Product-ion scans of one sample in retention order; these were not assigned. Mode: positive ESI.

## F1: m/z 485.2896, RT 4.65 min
470.2870 (9), 430.2953 (15), 414.2912 (7), 413.2867 (37), 412.2831 (100), 338.2559 (15), 337.2520 (53), 320.2454 (7), 319.2410 (24), 229.1585 (5), 227.1790 (9), 227.1433 (9), 213.1637 (6), 211.1456 (5), 209.1323 (13), 199.1493 (6), 159.1151 (8), 158.0815 (12)

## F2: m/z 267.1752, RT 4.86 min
258.1708 (3), 172.1149 (3), 152.1419 (2), 145.1095 (8), 144.1020 (5), 137.0634 (5), 136.0612 (100), 123.0775 (4), 119.0340 (5), 81.0706 (2)

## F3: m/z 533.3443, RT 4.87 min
400.2967 (5), 399.2932 (22), 398.2889 (100), 258.1688 (6), 226.1805 (10), 140.1435 (3), 132.0654 (3)

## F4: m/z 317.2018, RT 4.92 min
302.1913 (4), 298.2025 (3), 284.1694 (4), 281.1970 (5), 280.1915 (11), 262.1796 (8), 210.1458 (3), 185.1249 (4), 176.1188 (4), 172.1357 (4), 164.0926 (5), 159.0738 (4), 152.0576 (9), 137.0643 (8), 136.0611 (100), 119.0344 (5), 98.9731 (3), 93.0705 (3)

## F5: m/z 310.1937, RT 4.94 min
302.1968 (4), 298.2025 (4), 294.1850 (2), 280.1925 (7), 262.1840 (4), 238.1808 (5), 238.0876 (3), 226.1785 (3), 210.1480 (2), 194.1526 (4), 183.0673 (2), 137.0637 (7), 136.0613 (100), 109.1036 (4), 96.0819 (4), 95.0865 (3), 94.0659 (3), 93.0684 (2)

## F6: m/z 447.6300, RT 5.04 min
342.0609 (4), 324.0538 (10), 316.0877 (6), 315.0887 (7), 314.0848 (64), 306.0853 (8), 305.0803 (100), 299.0829 (3), 298.0737 (14), 295.2247 (3), 281.0686 (4), 280.0629 (23), 269.0996 (16), 268.0954 (90), 212.1070 (3), 152.0558 (15), 150.0751 (3), 136.0614 (56)

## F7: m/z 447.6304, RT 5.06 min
360.0760 (4), 342.0636 (6), 324.0529 (8), 316.0854 (13), 315.0865 (7), 314.0851 (83), 306.0832 (7), 305.0803 (100), 299.0784 (4), 298.0742 (23), 281.0691 (4), 280.0635 (31), 269.1011 (17), 268.0958 (92), 242.1190 (6), 152.0564 (42), 137.0652 (4), 136.0613 (55)

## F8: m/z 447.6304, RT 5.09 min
428.2672 (4), 342.0653 (3), 316.0874 (4), 315.0922 (3), 314.0854 (29), 306.0819 (4), 305.0795 (33), 304.0986 (4), 298.0741 (5), 280.0654 (7), 269.0991 (10), 268.0946 (39), 152.0560 (28), 150.0781 (3), 137.0638 (7), 136.0612 (100), 121.1024 (3), 91.0558 (4)

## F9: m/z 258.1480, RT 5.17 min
258.1484 (100), 231.0860 (18), 230.0801 (49), 212.1052 (40), 202.0880 (12), 199.0963 (31), 198.0918 (82), 188.0703 (12), 185.0788 (16), 184.0763 (36), 183.0703 (12), 175.0624 (48), 174.0932 (17), 159.0656 (17), 158.9987 (26), 158.0629 (17), 146.0617 (16), 98.9747 (66)

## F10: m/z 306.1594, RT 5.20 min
287.1819 (27), 286.1797 (37), 268.0950 (13), 238.0859 (13), 233.1304 (52), 210.0813 (17), 198.0908 (29), 185.0826 (16), 184.0754 (40), 178.0939 (14), 175.0604 (18), 171.0673 (100), 164.0594 (71), 163.0678 (15), 160.0781 (19), 159.0703 (20), 157.0689 (13), 136.0608 (20)

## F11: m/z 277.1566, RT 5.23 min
263.1326 (9), 258.1493 (10), 254.1335 (16), 240.1379 (9), 233.1295 (16), 212.0713 (8), 198.0922 (12), 191.0575 (10), 185.0828 (14), 184.0766 (12), 176.9899 (17), 175.0645 (11), 171.0673 (100), 164.0595 (15), 119.0864 (8), 98.9755 (12), 95.0865 (8), 79.0568 (8)

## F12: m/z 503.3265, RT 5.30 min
261.1669 (13), 260.1638 (74), 245.1720 (17), 244.1687 (100)

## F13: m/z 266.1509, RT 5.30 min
266.1492 (33), 236.1026 (11), 222.0920 (11), 198.0888 (14), 197.0825 (32), 196.0991 (9), 196.0751 (21), 185.0841 (11), 184.0751 (35), 183.0721 (11), 172.0754 (17), 159.0666 (100), 158.0588 (16), 153.0451 (9), 152.0631 (9), 145.0572 (10), 136.0603 (18), 67.9874 (9)

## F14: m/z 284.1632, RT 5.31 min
284.1624 (90), 268.0950 (100), 266.1195 (9), 212.1047 (22), 202.0846 (14), 199.0965 (18), 198.0917 (11), 196.0752 (17), 184.1135 (13), 184.0749 (42), 175.0625 (25), 174.0539 (10), 173.0835 (16), 172.0761 (50), 160.0755 (10), 159.0673 (68), 158.0580 (58), 132.0434 (16)

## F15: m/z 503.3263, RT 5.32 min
261.1667 (13), 260.1635 (80), 245.1718 (17), 244.1685 (100), 242.1528 (4)

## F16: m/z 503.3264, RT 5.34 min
261.1666 (15), 260.1633 (74), 245.1717 (16), 244.1683 (100), 242.1528 (3)

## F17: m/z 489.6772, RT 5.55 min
489.6769 (12), 370.0949 (4), 343.1196 (7), 342.1168 (55), 342.0654 (2), 334.1143 (11), 333.1112 (100), 329.1022 (3), 328.1008 (23), 324.0528 (2), 320.0981 (3), 319.0957 (33), 314.0858 (10), 305.0803 (12), 298.0739 (3), 280.0644 (4), 269.0996 (5), 268.0960 (24)

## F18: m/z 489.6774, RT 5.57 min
489.6777 (9), 388.1088 (2), 370.0951 (4), 343.1200 (6), 342.1167 (54), 334.1142 (11), 333.1115 (100), 329.1050 (2), 328.1016 (22), 324.0550 (2), 320.0994 (4), 319.0958 (36), 314.0864 (11), 305.0802 (14), 298.0760 (4), 280.0642 (5), 269.0989 (4), 268.0964 (27)

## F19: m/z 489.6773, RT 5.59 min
489.6778 (9), 370.0941 (4), 343.1187 (7), 342.1166 (50), 335.1889 (2), 334.1140 (9), 333.1110 (100), 328.1006 (21), 324.6622 (2), 324.0544 (2), 320.0983 (4), 319.0957 (31), 314.0859 (10), 305.0803 (13), 298.0743 (3), 280.0643 (3), 269.0994 (4), 268.0957 (24)

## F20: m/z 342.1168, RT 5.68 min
340.3560 (100), 316.1184 (3), 298.1993 (3), 298.1078 (10), 268.0998 (8), 212.0704 (3), 210.0821 (6), 200.2017 (17), 187.2227 (7), 186.2203 (43), 184.2051 (9), 155.1431 (6), 155.1076 (3), 149.1035 (5), 121.1004 (4), 99.0823 (3), 93.0717 (3), 85.0634 (5)

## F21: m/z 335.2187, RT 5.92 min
335.2206 (100), 309.0925 (13), 308.0923 (16), 271.0960 (14), 260.1606 (14), 257.1630 (18), 248.2166 (14), 227.1734 (14), 167.0693 (20), 161.0954 (21), 159.0589 (16), 143.0568 (16), 136.0957 (13), 136.0630 (40), 120.0907 (15), 107.0859 (14), 99.0812 (13), 67.0550 (15)

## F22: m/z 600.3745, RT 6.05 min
600.3737 (100), 466.3551 (7), 430.2821 (4), 429.2666 (17), 428.2640 (58), 412.2690 (8), 336.1253 (4), 286.1794 (4), 258.1694 (17), 241.1620 (10), 240.1590 (79), 223.1517 (6), 222.1483 (26), 210.1494 (4), 204.1388 (4), 172.1331 (4), 166.1235 (4), 122.0606 (4)

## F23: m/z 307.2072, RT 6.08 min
257.1529 (4), 196.0307 (5), 195.0246 (16), 184.1345 (6), 184.0730 (4), 176.0645 (8), 172.0742 (4), 158.0591 (5), 156.1001 (4), 142.0871 (5), 137.0648 (9), 136.0615 (100), 133.0996 (6), 121.1021 (6), 119.0352 (5), 117.0704 (5), 105.0693 (4), 91.0550 (6)

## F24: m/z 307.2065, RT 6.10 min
305.1451 (3), 270.1711 (3), 232.2051 (3), 222.0521 (3), 195.0260 (10), 184.1329 (6), 176.0678 (3), 175.0620 (4), 164.0654 (2), 159.0750 (3), 158.0610 (6), 148.1143 (3), 142.0852 (3), 137.0657 (7), 136.0614 (100), 135.0792 (3), 119.0846 (3), 105.0722 (3)

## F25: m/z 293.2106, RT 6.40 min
293.2114 (53), 277.2130 (6), 240.1322 (7), 212.1066 (8), 210.0936 (14), 208.0318 (8), 198.0912 (21), 196.0774 (9), 186.0915 (8), 185.0828 (38), 184.0753 (29), 183.0699 (7), 159.0679 (100), 149.1264 (9), 136.0662 (7), 107.0468 (8), 95.0865 (9), 93.0728 (9)

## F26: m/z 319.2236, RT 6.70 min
319.2260 (100), 301.2188 (5), 244.1681 (5), 225.1492 (4), 214.1863 (5), 213.1858 (29), 212.1126 (4), 193.0294 (4), 188.1177 (6), 185.1521 (5), 182.1179 (6), 163.1170 (10), 159.0687 (8), 147.1186 (5), 146.0607 (5), 136.0613 (15), 121.1022 (4), 93.0778 (8)

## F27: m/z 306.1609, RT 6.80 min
306.1606 (100), 304.1475 (3), 222.0462 (1), 221.0415 (3), 220.0494 (1), 219.0440 (3), 208.0346 (3), 207.0427 (2), 206.0380 (5), 200.1046 (1), 196.0298 (1), 195.0263 (7), 194.0335 (3), 193.0285 (18), 185.0783 (2), 184.0751 (6), 159.0686 (1), 81.0697 (1)

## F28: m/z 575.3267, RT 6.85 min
452.2462 (3), 372.2888 (4), 362.1744 (3), 361.1691 (11), 300.1965 (2), 280.2351 (3), 279.2301 (10), 260.1646 (2), 258.0978 (4), 257.1021 (12), 256.0992 (100), 197.1526 (5), 192.1373 (3), 186.0312 (8), 177.1454 (3), 176.1434 (16), 135.1158 (3), 124.0864 (12)

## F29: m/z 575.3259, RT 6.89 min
452.2455 (5), 404.2807 (4), 361.1686 (13), 324.1262 (3), 310.1082 (3), 279.2307 (9), 261.1678 (13), 260.1651 (19), 258.1003 (3), 257.1019 (18), 256.0993 (100), 251.2377 (5), 197.1525 (5), 192.1381 (6), 190.1234 (3), 186.0305 (8), 176.1425 (13), 124.0865 (12)

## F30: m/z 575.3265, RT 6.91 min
573.3436 (3), 404.2774 (5), 372.2855 (3), 362.1755 (3), 361.1708 (8), 310.1131 (6), 284.1315 (6), 279.2311 (12), 261.1677 (21), 260.1644 (15), 258.0974 (4), 257.1026 (10), 256.1001 (100), 246.1478 (4), 192.1380 (5), 186.0330 (7), 176.1434 (11), 124.0867 (10)

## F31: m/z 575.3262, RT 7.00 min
452.2474 (3), 404.2791 (4), 298.0930 (4), 297.0974 (16), 296.0943 (100), 284.1307 (11), 268.0992 (3), 234.1484 (5), 232.1328 (6), 212.0368 (3), 186.0290 (3), 141.1275 (2), 124.0865 (9), 97.1007 (2)

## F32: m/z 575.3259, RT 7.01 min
452.2470 (2), 404.2790 (5), 298.0927 (4), 297.0976 (16), 296.0939 (100), 285.1342 (2), 284.1307 (17), 268.0998 (3), 260.1645 (2), 234.1482 (6), 232.1320 (7), 214.1222 (3), 212.0369 (4), 204.1743 (2), 186.0275 (3), 141.1271 (3), 124.0866 (9), 97.1011 (2)

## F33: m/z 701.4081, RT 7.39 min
701.4071 (100), 556.3538 (4), 555.3497 (10), 531.2802 (2), 504.2513 (3), 503.2467 (11), 410.2949 (5), 409.2917 (23), 407.2399 (2), 405.1701 (1), 357.1857 (1), 333.1163 (2), 317.1119 (1), 316.1106 (3), 315.1051 (22), 211.1292 (4), 184.0727 (18), 169.0463 (2)

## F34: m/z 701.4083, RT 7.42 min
701.4081 (100), 699.4557 (1), 556.3565 (3), 555.3497 (10), 532.2820 (2), 531.2802 (3), 503.2474 (6), 410.2975 (5), 409.2918 (25), 357.1910 (1), 333.1175 (3), 316.1090 (4), 315.1042 (19), 211.1304 (3), 185.0782 (1), 184.0728 (15), 169.0463 (1), 133.0859 (1)

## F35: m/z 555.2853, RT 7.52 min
555.2851 (100), 553.3368 (1), 483.2654 (1), 441.2543 (1), 384.2746 (1), 346.1635 (3), 345.1597 (13), 328.1546 (1), 294.1489 (2), 260.1637 (2), 258.1708 (1), 244.1690 (1), 242.1542 (1), 242.1169 (1), 240.1589 (1), 222.1462 (1), 190.1214 (1), 189.1128 (1)

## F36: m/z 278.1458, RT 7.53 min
278.1470 (4), 264.1305 (4), 255.1252 (3), 242.1344 (3), 241.1090 (6), 228.1370 (4), 228.1227 (4), 227.1124 (3), 214.1225 (4), 207.1138 (21), 205.0997 (3), 200.1074 (3), 185.0833 (3), 173.0839 (7), 159.0670 (100), 158.9677 (4), 149.0223 (6), 145.0559 (3)

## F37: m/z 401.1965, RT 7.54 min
401.1956 (100), 399.3088 (34), 399.2686 (12), 325.2834 (7), 258.1699 (17), 243.1636 (11), 228.1982 (16), 184.0742 (11), 166.1265 (8), 159.0202 (20), 142.1612 (14), 138.0792 (7), 136.0620 (16), 131.0887 (7), 126.9667 (7), 125.0809 (7), 109.1042 (11), 86.0587 (8)

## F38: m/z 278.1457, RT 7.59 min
278.1469 (6), 264.1302 (3), 255.1275 (3), 242.1334 (11), 241.1120 (3), 228.1227 (4), 227.1129 (5), 219.1120 (3), 214.1240 (4), 213.1136 (4), 207.1133 (15), 179.0824 (4), 178.0762 (3), 173.0836 (13), 159.0678 (100), 149.0217 (3), 145.0695 (3), 144.0688 (3)

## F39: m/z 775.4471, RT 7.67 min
577.5146 (3), 401.2187 (6), 400.2194 (28), 399.2168 (100), 314.1845 (6), 313.1793 (25), 264.2008 (2), 263.1966 (3), 184.0724 (18), 159.0083 (26)

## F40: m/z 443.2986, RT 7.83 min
443.2991 (100), 424.3219 (9), 378.3198 (3), 369.3355 (4), 366.3157 (4), 300.2158 (4), 288.1980 (3), 288.1797 (3), 287.1802 (3), 286.1994 (6), 279.1709 (7), 261.1339 (5), 260.1612 (3), 242.2082 (4), 169.0860 (5), 168.0789 (6), 163.1455 (4), 95.0864 (5)

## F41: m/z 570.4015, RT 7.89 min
570.4022 (100), 568.4276 (7), 428.2644 (6), 412.2710 (7), 400.2903 (7), 398.2891 (55), 288.1998 (7), 276.1649 (7), 260.1649 (17), 258.1713 (14), 242.1658 (7), 241.1624 (9), 240.1600 (60), 228.1956 (8), 222.1482 (20), 194.1593 (7), 186.1462 (10), 184.1311 (10)

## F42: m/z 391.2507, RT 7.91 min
375.7129 (9), 236.0913 (7), 230.1591 (7), 217.0965 (8), 215.0116 (12), 191.1510 (6), 151.0876 (27), 139.0764 (9), 135.0271 (6), 133.0321 (40), 124.9893 (7), 109.1044 (7), 107.0676 (11), 106.9971 (9), 105.0009 (100), 101.0630 (13), 99.0782 (6), 77.0069 (8)

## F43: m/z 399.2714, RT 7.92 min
399.2733 (100), 382.3214 (3), 361.0738 (3), 298.1994 (4), 270.2157 (3), 270.1612 (3), 256.0941 (3), 255.1304 (4), 244.1413 (3), 243.1091 (3), 235.0856 (3), 234.1721 (3), 185.0708 (3), 141.1278 (3), 136.0620 (8), 130.0559 (3), 91.0537 (3), 84.0435 (3)

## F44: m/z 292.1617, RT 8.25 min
292.1616 (11), 278.1460 (7), 269.1391 (4), 256.1522 (11), 255.1246 (3), 242.1525 (5), 241.1286 (4), 235.1446 (2), 233.1292 (5), 228.1380 (6), 221.1286 (7), 189.1108 (4), 173.0827 (17), 172.0739 (3), 165.0666 (4), 163.0977 (6), 160.0740 (5), 159.0673 (100)

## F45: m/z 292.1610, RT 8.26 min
292.1590 (8), 278.1454 (5), 256.1506 (10), 255.1259 (4), 242.1539 (3), 235.1470 (4), 233.1302 (2), 228.1378 (4), 221.1317 (4), 189.1136 (4), 179.0821 (2), 173.0831 (14), 165.0682 (2), 163.0977 (5), 160.0735 (4), 159.0673 (100)

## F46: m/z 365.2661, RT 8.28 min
365.2656 (100), 363.2127 (4), 310.1456 (3), 304.2625 (3), 289.1456 (4), 264.2714 (4), 261.1650 (4), 260.1612 (3), 253.1001 (3), 238.0838 (4), 209.0855 (3), 195.0976 (3), 184.0771 (5), 157.0856 (3), 143.0157 (6), 126.0550 (3), 116.0677 (3), 93.0716 (3)

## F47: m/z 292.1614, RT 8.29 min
292.1619 (20), 278.1462 (7), 256.1491 (9), 255.1252 (7), 242.1530 (5), 235.1454 (6), 221.1297 (14), 216.1048 (5), 189.1139 (5), 188.1081 (4), 185.0847 (4), 173.0824 (21), 165.0630 (4), 163.0984 (10), 160.0717 (4), 159.0679 (100), 145.0731 (6), 145.0531 (7)

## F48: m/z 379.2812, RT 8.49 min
379.2826 (100), 377.2612 (5), 340.1632 (5), 338.2497 (8), 328.2317 (6), 319.1971 (7), 310.2259 (5), 282.2751 (6), 280.1652 (6), 232.0760 (11), 215.0706 (6), 205.1977 (5), 201.0173 (6), 200.1682 (5), 196.0638 (5), 173.0805 (12), 172.0761 (24), 159.0659 (14)

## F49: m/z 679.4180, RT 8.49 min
679.4180 (100), 677.5154 (1), 677.4688 (1), 677.4068 (2), 677.3415 (1), 434.2632 (1), 401.2297 (2), 379.2857 (1), 379.2557 (1), 333.2390 (1), 326.2132 (1), 325.2107 (3), 322.1353 (1), 211.0899 (1), 185.0794 (1), 184.0731 (12), 133.1023 (1)

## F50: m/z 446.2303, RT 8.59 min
446.2297 (100), 418.1997 (2), 336.1178 (2), 335.1121 (24), 334.1030 (6), 333.0954 (1), 321.0893 (1), 320.0888 (3), 308.0902 (4), 307.0833 (9), 305.6689 (1), 305.1696 (2), 278.1268 (1), 274.1647 (1), 260.1677 (1), 252.1264 (1), 234.0888 (1), 161.0966 (1)

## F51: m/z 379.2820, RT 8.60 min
379.2823 (100), 364.6754 (5), 363.2878 (5), 276.1193 (5), 184.0699 (17), 179.1039 (5), 173.0934 (5), 172.0737 (8), 149.0904 (6), 136.0609 (5), 124.0866 (6), 122.0805 (9), 120.0460 (8), 116.0708 (6), 110.1063 (5), 107.0845 (5), 70.0660 (6), 57.9372 (6)

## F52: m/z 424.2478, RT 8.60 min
422.2396 (3), 379.2112 (25), 378.2989 (4), 378.2077 (100), 377.2941 (5), 315.1231 (6), 282.1348 (3), 268.1706 (12), 268.0896 (3), 267.0925 (10), 240.0968 (3), 239.0922 (3), 212.1030 (8), 211.0983 (50), 155.0591 (4), 153.0527 (3), 95.0857 (4), 87.1000 (3)

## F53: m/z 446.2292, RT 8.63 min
446.2290 (100), 418.2025 (5), 336.1201 (4), 335.1117 (23), 334.1085 (10), 331.1700 (1), 321.0964 (2), 320.0880 (4), 308.0975 (2), 307.0811 (5), 305.0627 (1), 295.0997 (2), 245.0765 (1), 228.2029 (1), 181.0481 (2), 136.0632 (2), 127.0927 (1), 85.0480 (1)

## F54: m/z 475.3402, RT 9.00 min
475.3342 (5), 473.3440 (2), 419.2430 (2), 369.1984 (2), 364.1762 (3), 363.1712 (10), 328.1545 (2), 308.1160 (2), 307.1082 (15), 304.2299 (2), 303.2281 (6), 254.1154 (3), 251.0481 (10), 211.0949 (2), 196.1022 (11), 195.0979 (100), 123.0400 (2)

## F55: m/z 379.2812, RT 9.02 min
379.2823 (100), 377.1925 (4), 337.1333 (4), 298.2265 (4), 284.2021 (9), 282.1829 (7), 279.0966 (5), 272.2029 (5), 268.1763 (6), 207.0983 (3), 193.1763 (3), 181.0471 (4), 180.0756 (3), 164.0786 (7), 152.9925 (4), 109.0995 (4), 99.0453 (3), 79.0569 (3)

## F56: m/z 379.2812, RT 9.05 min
379.2809 (100), 377.2705 (5), 331.1588 (5), 284.1940 (8), 234.1644 (4), 223.0425 (4), 208.0802 (4), 198.0910 (5), 181.0788 (4), 181.0026 (5), 178.0935 (4), 175.0665 (5), 172.9916 (4), 157.1013 (5), 152.0824 (6), 132.1052 (5), 94.0768 (4), 81.0683 (6)

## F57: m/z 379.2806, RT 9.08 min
379.2805 (100), 264.2683 (3), 250.1726 (4), 226.1400 (3), 223.1280 (6), 210.0884 (3), 185.0173 (4), 184.0632 (3), 181.0829 (3), 174.1178 (4), 170.9642 (5), 163.1413 (3), 161.0246 (3), 147.1132 (3), 143.0160 (9), 123.0798 (5), 123.0416 (6), 72.0806 (5)

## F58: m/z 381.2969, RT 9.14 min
381.2975 (100), 327.2682 (11), 290.1100 (10), 264.2762 (11), 239.0783 (10), 237.0548 (11), 234.1550 (11), 172.0799 (10), 169.1228 (11), 165.0552 (12), 159.0708 (20), 157.0813 (17), 147.1168 (13), 135.1188 (11), 118.0842 (10), 107.0867 (14), 105.0722 (11), 67.0561 (12)

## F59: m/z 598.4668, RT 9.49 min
598.4678 (100), 427.3601 (15), 426.3576 (42), 410.3658 (5), 378.3386 (5), 352.3217 (5), 340.3205 (9), 288.1976 (5), 259.1712 (8), 258.1693 (71), 240.1576 (7), 210.1485 (6), 186.1467 (7), 184.1320 (10), 172.1336 (5), 166.1222 (5), 155.1051 (6), 154.1243 (6)

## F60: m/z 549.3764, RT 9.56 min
549.3750 (100), 547.3832 (27), 407.2764 (30), 307.1866 (12), 298.3440 (8), 288.1949 (21), 282.2756 (9), 272.1993 (9), 270.1854 (23), 268.1711 (12), 264.2687 (66), 260.1636 (16), 252.2667 (8), 243.1564 (16), 242.1546 (19), 183.0648 (12), 165.0561 (18), 123.1161 (9)

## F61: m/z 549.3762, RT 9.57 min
549.3755 (100), 547.3826 (12), 489.3183 (7), 411.3873 (6), 408.2783 (14), 407.2751 (24), 379.2441 (14), 307.1877 (15), 288.1952 (25), 282.2788 (8), 272.1993 (9), 270.1840 (14), 268.1724 (12), 264.2678 (44), 260.1635 (11), 243.1569 (7), 183.0623 (8), 165.0561 (9)

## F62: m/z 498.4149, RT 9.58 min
498.4154 (69), 480.4159 (15), 479.4094 (35), 478.4014 (78), 327.3094 (26), 326.3037 (92), 312.1650 (12), 259.1727 (25), 258.1712 (100), 252.2690 (29), 243.1540 (13), 242.1548 (49), 241.2734 (14), 240.1591 (20), 186.1505 (17), 184.1344 (27), 166.1212 (13), 155.1060 (18)

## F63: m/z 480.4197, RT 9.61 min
480.4201 (100), 478.3416 (3), 363.2328 (1), 309.2054 (2), 291.1556 (2), 284.2751 (1), 272.1806 (1), 253.1146 (1), 245.1756 (2), 244.1703 (5), 235.0903 (2), 213.1041 (2), 211.0901 (2), 201.0757 (1), 182.0907 (1), 170.0826 (1), 163.1474 (1), 109.1025 (1)

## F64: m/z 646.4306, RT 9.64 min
646.4307 (100), 644.5239 (5), 644.4156 (14), 587.4119 (6), 586.4072 (8), 535.3110 (6), 534.3028 (6), 474.2834 (7), 369.3514 (4), 366.0905 (5), 364.0854 (4), 362.1574 (4), 281.1588 (6), 280.1537 (10), 262.1418 (7), 234.1468 (15), 223.0952 (5), 207.1393 (6)

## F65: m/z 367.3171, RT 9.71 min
367.3160 (100), 329.2423 (11), 303.1949 (10), 255.1172 (9), 227.1733 (11), 209.1399 (11), 205.0872 (11), 199.1512 (11), 195.0996 (9), 160.0722 (20), 151.1098 (15), 145.1211 (10), 145.1055 (14), 136.1217 (10), 131.0882 (10), 127.1475 (11), 113.0731 (14), 83.0875 (9)

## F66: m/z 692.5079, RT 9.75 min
692.5096 (100), 549.4852 (2), 522.4059 (4), 521.4003 (13), 520.3983 (54), 430.2814 (2), 412.2701 (3), 259.1747 (3), 258.1696 (12), 241.1619 (10), 240.1582 (64), 223.1529 (3), 222.1481 (16), 210.1503 (3), 194.1515 (2), 184.1331 (5), 172.1339 (3), 137.0966 (2)

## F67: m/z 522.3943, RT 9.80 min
522.3927 (26), 520.6215 (4), 520.4026 (8), 520.2672 (17), 506.4023 (5), 476.3908 (4), 363.1747 (4), 271.1921 (6), 270.1849 (5), 260.1636 (13), 244.1656 (4), 243.1570 (30), 242.1535 (100), 242.0338 (4), 240.1601 (26), 167.0348 (4), 159.0737 (4), 149.0223 (4)

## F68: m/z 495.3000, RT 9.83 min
495.3001 (100), 493.3503 (3), 479.4095 (4), 478.4070 (11), 476.3867 (4), 441.2157 (2), 420.2475 (3), 363.1407 (2), 301.1430 (3), 298.2729 (2), 284.2567 (3), 270.1868 (3), 268.1626 (3), 260.1679 (4), 244.1707 (4), 242.1495 (2), 240.1384 (4), 163.0847 (3)

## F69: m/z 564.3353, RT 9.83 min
564.3357 (100), 562.4077 (9), 500.3758 (13), 314.1745 (8), 310.3102 (8), 288.1947 (37), 287.1830 (11), 286.1789 (37), 284.1654 (11), 282.2789 (6), 268.1674 (7), 264.2703 (10), 260.1635 (28), 259.1564 (24), 258.1502 (6), 188.0693 (22), 184.0756 (7), 175.0628 (80)

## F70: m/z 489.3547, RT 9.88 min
489.3571 (12), 487.4129 (3), 487.3019 (2), 363.1716 (6), 361.1978 (2), 317.2457 (6), 307.1120 (5), 263.2376 (2), 230.1366 (4), 212.1264 (4), 197.1044 (2), 197.0746 (2), 196.1035 (12), 195.0980 (100), 167.0736 (2), 132.1448 (2)

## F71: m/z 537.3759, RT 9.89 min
537.3753 (100), 506.3971 (8), 498.2855 (10), 497.2805 (38), 381.2637 (12), 377.2652 (14), 363.1717 (6), 353.2301 (14), 349.2361 (20), 321.2000 (8), 284.1632 (11), 282.2785 (8), 264.2677 (28), 261.1668 (9), 260.1642 (58), 258.1484 (21), 244.1685 (6), 242.1538 (9)

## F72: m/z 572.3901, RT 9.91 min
572.3905 (65), 512.3696 (9), 461.2976 (6), 460.2659 (11), 400.2435 (8), 261.1674 (17), 260.1637 (100), 259.1559 (5), 248.1278 (17), 243.1582 (4), 242.1537 (24), 217.1101 (6), 217.0735 (4), 202.1229 (4), 188.0705 (6), 175.0619 (39), 172.0751 (5), 159.0672 (28)

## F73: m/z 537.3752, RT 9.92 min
537.3760 (32), 535.3960 (10), 535.3564 (5), 506.4012 (6), 498.2838 (9), 497.2791 (30), 381.2628 (6), 377.2635 (8), 363.1735 (10), 284.2910 (5), 282.2795 (10), 276.1572 (9), 264.2689 (11), 261.1668 (11), 260.1631 (100), 258.1481 (9), 244.1689 (15), 210.1823 (5)

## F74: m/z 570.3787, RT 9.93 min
460.2696 (4), 425.2909 (5), 348.1442 (3), 288.1944 (4), 261.1664 (17), 260.1632 (100), 259.1566 (4), 258.1476 (3), 248.1282 (4), 242.1546 (12), 217.1107 (4), 203.0945 (2), 188.0699 (4), 176.0649 (3), 175.0619 (24), 172.0743 (2), 159.0676 (21), 136.0617 (3)

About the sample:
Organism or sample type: Pseudomonas aeruginosa
Instrument: impact
Study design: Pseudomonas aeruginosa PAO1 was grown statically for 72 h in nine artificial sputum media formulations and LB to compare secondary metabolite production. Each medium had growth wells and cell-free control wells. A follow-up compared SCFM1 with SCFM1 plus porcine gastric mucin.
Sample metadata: medium: Soothill artificial sputum medium; time: 72 h; porcine gastric mucin % w/v: 0.5; strain: PAO1; setting: static 24-well plate, 37 C
Dataset: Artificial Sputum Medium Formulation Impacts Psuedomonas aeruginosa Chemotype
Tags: artificial sputum medium, ASM, Biofilm
Repository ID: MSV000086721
